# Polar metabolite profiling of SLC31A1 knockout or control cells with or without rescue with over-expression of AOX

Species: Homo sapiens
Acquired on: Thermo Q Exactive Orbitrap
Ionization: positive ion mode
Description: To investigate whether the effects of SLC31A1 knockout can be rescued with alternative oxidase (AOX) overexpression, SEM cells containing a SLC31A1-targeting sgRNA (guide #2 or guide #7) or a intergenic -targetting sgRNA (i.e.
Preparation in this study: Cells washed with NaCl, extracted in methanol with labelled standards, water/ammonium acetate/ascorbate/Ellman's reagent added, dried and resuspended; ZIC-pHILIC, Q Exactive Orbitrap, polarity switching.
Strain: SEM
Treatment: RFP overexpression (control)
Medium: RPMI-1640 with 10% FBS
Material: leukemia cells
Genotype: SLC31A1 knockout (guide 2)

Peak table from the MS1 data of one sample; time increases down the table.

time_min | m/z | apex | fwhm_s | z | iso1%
8.36 | 398.128 | 1.9e5 | 101 | - | -
8.36 | 288.069 | 1.6e5 | 17 | - | -
8.36 | 584.144 | 1.3e5 | 17 | - | -
8.36 | 431.057 | 1.2e5 | 21 | - | -
8.36 | 225.048 | 9.8e4 | 11 | - | -
8.36 | 628.131 | 7.1e4 | 21 | - | -
8.36 | 313.143 | 5.4e4 | 12 | - | -
8.36 | 300.070 | 5.1e4 | 9 | - | -
8.36 | 229.199 | 4.6e4 | 8 | - | -
8.39 | 197.056 | 1.5e5 | 13 | - | -
8.41 | 332.095 | 3.1e5 | 15 | - | -
8.41 | 292.102 | 3.0e5 | 27 | - | -
8.41 | 196.073 | 2.4e5 | 22 | - | -
8.41 | 512.160 | 1.5e5 | 13 | - | -
8.41 | 333.059 | 1.2e5 | 10 | - | -
8.41 | 132.059 | 1.2e5 | 18 | - | -
8.41 | 187.108 | 9.6e4 | 12 | - | -
8.41 | 416.139 | 7.0e4 | 15 | - | -
8.41 | 412.143 | 6.9e4 | 10 | - | -
8.41 | 140.126 | 6.6e4 | 34 | - | -
8.41 | 222.117 | 6.3e4 | 16 | - | -
8.41 | 320.108 | 5.2e4 | 14 | - | -
8.41 | 311.108 | 4.9e4 | 15 | - | -
8.44 | 274.092 | 3.6e5 | 21 | - | -
8.44 | 194.118 | 1.9e5 | 134 | - | -
8.44 | 328.103 | 1.3e5 | 12 | - | -
8.44 | 595.113 | 1.1e5 | 21 | - | -
8.44 | 391.097 | 7.8e4 | 9 | - | -
8.44 | 385.051 | 7.8e4 | 10 | - | -
8.44 | 274.056 | 6.7e4 | 13 | - | -
8.44 | 395.106 | 5.9e4 | 13 | - | -
8.44 | 435.116 | 5.9e4 | 16 | - | -
8.44 | 184.181 | 5.2e4 | 7 | - | -
8.44 | 338.097 | 5.1e4 | 13 | - | -
8.44 | 161.092 | 5.0e4 | 12 | - | -
8.44 | 452.321 | 4.9e4 | 15 | - | -
8.44 | 290.269 | 4.2e4 | 10 | - | -
8.46 | 132.059 | 1.9e5 | 13 | - | -
8.46 | 196.064 | 1.4e5 | 9 | - | -
8.46 | 124.073 | 1.2e5 | 12 | - | -
8.46 | 288.055 | 1.0e5 | 15 | - | -
8.46 | 362.073 | 8.6e4 | 9 | - | -
8.46 | 528.156 | 5.9e4 | 9 | - | -
8.46 | 379.043 | 5.6e4 | 7 | - | -
8.46 | 444.378 | 5.2e4 | 20 | - | -
8.49 | 363.069 | 3.1e5 | 12 | - | -
8.49 | 358.114 | 3.0e5 | 9 | - | -
8.49 | 524.161 | 2.5e5 | 12 | - | -
8.49 | 122.096 | 1.5e5 | 218 | - | -
8.49 | 394.132 | 1.4e5 | 15 | - | -
8.49 | 88.112 | 1.1e5 | 22 | - | -
8.49 | 556.148 | 9.4e4 | 22 | - | -
8.49 | 460.145 | 7.2e4 | 7 | - | -
8.49 | 401.213 | 7.1e4 | 25 | - | -
8.49 | 530.172 | 6.6e4 | 13 | - | -
8.49 | 532.132 | 6.5e4 | 6 | - | -
8.49 | 95.060 | 5.7e4 | 6 | - | -
8.49 | 322.123 | 5.2e4 | 7 | - | -
8.51 | 176.092 | 2.8e5 | 16 | - | -
8.51 | 218.114 | 1.5e5 | 22 | - | -
8.51 | 424.144 | 1.3e5 | 13 | - | -
8.51 | 568.148 | 1.2e5 | 12 | - | -
8.51 | 157.074 | 1.1e5 | 18 | - | -
8.51 | 211.019 | 1.1e5 | 15 | - | -
8.51 | 542.172 | 8.1e4 | 10 | - | -
8.51 | 475.047 | 7.9e4 | 21 | - | -
8.51 | 154.044 | 7.4e4 | 15 | - | -
8.51 | 306.099 | 6.1e4 | 9 | - | -
8.51 | 219.134 | 5.9e4 | 12 | - | -
8.51 | 84.064 | 5.2e4 | 15 | - | -
8.54 | 371.040 | 9.8e4 | 7 | - | -
8.54 | 163.133 | 6.9e4 | 45 | - | -
8.54 | 505.118 | 6.2e4 | 13 | - | -
8.56 | 164.091 | 3.2e5 | 19 | 1 | 21
8.56 | 304.113 | 1.6e5 | 18 | - | -
8.56 | 375.197 | 1.3e5 | 13 | - | -
8.56 | 365.070 | 9.8e4 | 16 | - | -
8.56 | 290.134 | 9.5e4 | 12 | - | -
8.56 | 293.010 | 8.0e4 | 15 | - | -
8.56 | 510.144 | 7.5e4 | 15 | - | -
8.56 | 156.070 | 6.7e4 | 12 | - | -
8.56 | 177.160 | 6.7e4 | 24 | - | -
8.56 | 165.051 | 6.4e4 | 19 | - | -
8.56 | 409.096 | 5.0e4 | 15 | - | -
8.59 | 135.096 | 3.3e5 | 15 | - | -
8.59 | 294.109 | 3.1e5 | 10 | - | -
8.59 | 175.072 | 2.4e5 | 12 | - | -
8.59 | 164.067 | 2.1e5 | 34 | - | -
8.59 | 133.074 | 1.9e5 | 13 | - | -
8.59 | 463.088 | 1.8e5 | 25 | - | -
8.59 | 332.146 | 9.4e4 | 12 | - | -
8.61 | 251.124 | 3.0e5 | 13 | - | -
8.61 | 280.092 | 2.8e5 | 9 | - | -
8.61 | 688.107 | 1.6e5 | 7 | - | -
8.61 | 123.040 | 1.5e5 | 34 | - | -
8.61 | 460.203 | 5.9e4 | 10 | - | -
8.61 | 482.149 | 5.4e4 | 13 | - | -
8.66 | 189.196 | 3.7e5 | 33 | - | -
8.66 | 259.107 | 3.0e5 | 13 | - | -
8.66 | 128.143 | 1.9e5 | 39 | - | -
8.66 | 132.072 | 1.2e5 | 16 | - | -
8.66 | 86.096 | 1.2e5 | 10 | - | -
8.66 | 98.983 | 1.2e5 | 25 | - | -
8.66 | 71.073 | 8.5e4 | 9 | - | -
8.66 | 144.138 | 8.0e4 | 121 | - | -
8.66 | 188.103 | 7.3e4 | 12 | - | -
8.69 | 367.037 | 2.6e5 | 18 | - | -
8.69 | 480.114 | 1.7e5 | 16 | - | -
8.69 | 351.071 | 1.5e5 | 7 | - | -
8.69 | 282.081 | 1.5e5 | 19 | - | -
8.69 | 297.058 | 1.2e5 | 18 | - | -
8.69 | 389.028 | 1.2e5 | 6 | - | -
8.69 | 131.082 | 1.0e5 | 16 | - | -
8.69 | 165.081 | 1.0e5 | 18 | - | -
8.69 | 180.087 | 1.0e5 | 13 | - | -
8.69 | 344.096 | 8.1e4 | 9 | - | -
8.71 | 368.098 | 4.0e5 | 10 | - | -
8.71 | 319.063 | 3.8e5 | 34 | - | -
8.71 | 296.097 | 3.8e5 | 41 | - | -
8.71 | 333.064 | 2.9e5 | 31 | - | -
8.71 | 230.027 | 2.2e5 | 16 | - | -
8.71 | 442.128 | 2.0e5 | 6 | - | -
8.71 | 304.065 | 1.7e5 | 40 | - | -
8.71 | 305.097 | 1.7e5 | 49 | - | -
8.71 | 284.097 | 1.7e5 | 40 | - | -
8.71 | 396.112 | 1.6e5 | 33 | - | -
8.71 | 176.055 | 1.4e5 | 41 | - | -
8.71 | 447.111 | 1.4e5 | 27 | - | -
8.71 | 205.082 | 1.3e5 | 13 | - | -
8.71 | 350.107 | 1.3e5 | 41 | - | -
8.71 | 431.078 | 1.2e5 | 65 | - | -
8.71 | 205.118 | 1.1e5 | 10 | - | -
8.71 | 450.104 | 1.1e5 | 35 | - | -
8.71 | 290.087 | 9.4e4 | 92 | - | -
8.71 | 173.044 | 8.9e4 | 15 | - | -
8.71 | 230.078 | 8.2e4 | 7 | - | -
8.71 | 434.111 | 7.7e4 | 12 | - | -
8.71 | 119.045 | 7.6e4 | 13 | - | -
8.74 | 291.069 | 3.6e5 | 22 | - | -
8.74 | 261.060 | 3.2e5 | 16 | - | -
8.74 | 249.060 | 2.7e5 | 18 | - | -
8.74 | 362.107 | 2.0e5 | 21 | - | -
8.74 | 307.065 | 1.9e5 | 18 | - | -
8.74 | 424.107 | 1.6e5 | 41 | - | -
8.74 | 315.069 | 1.6e5 | 22 | - | -
8.74 | 127.020 | 1.5e5 | 12 | - | -
8.74 | 338.085 | 1.4e5 | 37 | - | -
8.74 | 320.097 | 1.2e5 | 22 | - | -
8.74 | 552.101 | 1.2e5 | 13 | - | -
8.74 | 405.208 | 1.1e5 | 9 | - | -
8.74 | 377.070 | 1.1e5 | 39 | - | -
8.74 | 273.018 | 9.2e4 | 12 | - | -
8.74 | 257.066 | 8.0e4 | 19 | - | -
8.74 | 269.106 | 7.3e4 | 12 | - | -
8.74 | 423.124 | 7.0e4 | 18 | - | -
8.76 | 148.004 | 3.6e5 | 19 | - | -
8.76 | 486.071 | 3.0e5 | 21 | - | -
8.76 | 773.069 | 2.8e5 | 9 | - | -
8.76 | 501.066 | 2.8e5 | 9 | - | -
8.76 | 337.094 | 2.6e5 | 28 | - | -
8.76 | 306.081 | 2.6e5 | 16 | - | -
8.76 | 143.049 | 2.4e5 | 12 | - | -
8.76 | 523.048 | 2.4e5 | 9 | - | -
8.76 | 394.077 | 2.3e5 | 21 | - | -
8.76 | 408.112 | 2.2e5 | 40 | - | -
8.76 | 314.108 | 2.1e5 | 13 | - | -
8.76 | 376.050 | 1.9e5 | 6 | - | -
8.76 | 403.083 | 1.8e5 | 41 | - | -
8.76 | 438.094 | 1.5e5 | 21 | - | -
8.76 | 373.074 | 1.3e5 | 41 | - | -
8.76 | 436.107 | 1.3e5 | 34 | - | -
8.76 | 318.092 | 1.2e5 | 13 | - | -
8.76 | 242.066 | 1.1e5 | 13 | - | -
8.76 | 406.097 | 1.1e5 | 15 | - | -
8.76 | 359.058 | 8.1e4 | 37 | - | -
8.76 | 758.074 | 7.5e4 | 7 | - | -
8.76 | 310.039 | 7.3e4 | 10 | - | -
8.79 | 398.031 | 2.6e5 | 12 | - | -
8.79 | 276.998 | 1.6e5 | 22 | - | -
8.79 | 108.011 | 1.4e5 | 15 | - | -
8.79 | 201.051 | 1.4e5 | 16 | - | -
8.79 | 258.054 | 1.3e5 | 43 | - | -
8.79 | 335.015 | 1.3e5 | 12 | - | -
8.79 | 234.061 | 9.5e4 | 38 | - | -
8.79 | 329.086 | 9.4e4 | 21 | - | -
8.79 | 368.117 | 8.5e4 | 33 | - | -
8.79 | 323.060 | 7.4e4 | 18 | - | -
8.81 | 206.066 | 3.8e5 | 18 | - | -
8.81 | 170.045 | 1.4e5 | 13 | - | -
8.81 | 113.023 | 1.3e5 | 27 | - | -
8.81 | 233.113 | 1.2e5 | 18 | - | -
8.81 | 158.045 | 1.1e5 | 19 | - | -
8.81 | 562.103 | 1.0e5 | 15 | - | -
8.81 | 633.064 | 8.8e4 | 13 | - | -
8.84 | 324.091 | 3.1e5 | 40 | - | -
8.84 | 267.118 | 2.0e5 | 37 | - | -
8.84 | 270.054 | 2.0e5 | 28 | - | -
8.84 | 273.072 | 1.7e5 | 28 | - | -
8.84 | 255.017 | 1.6e5 | 21 | - | -
8.84 | 146.980 | 1.3e5 | 43 | - | -
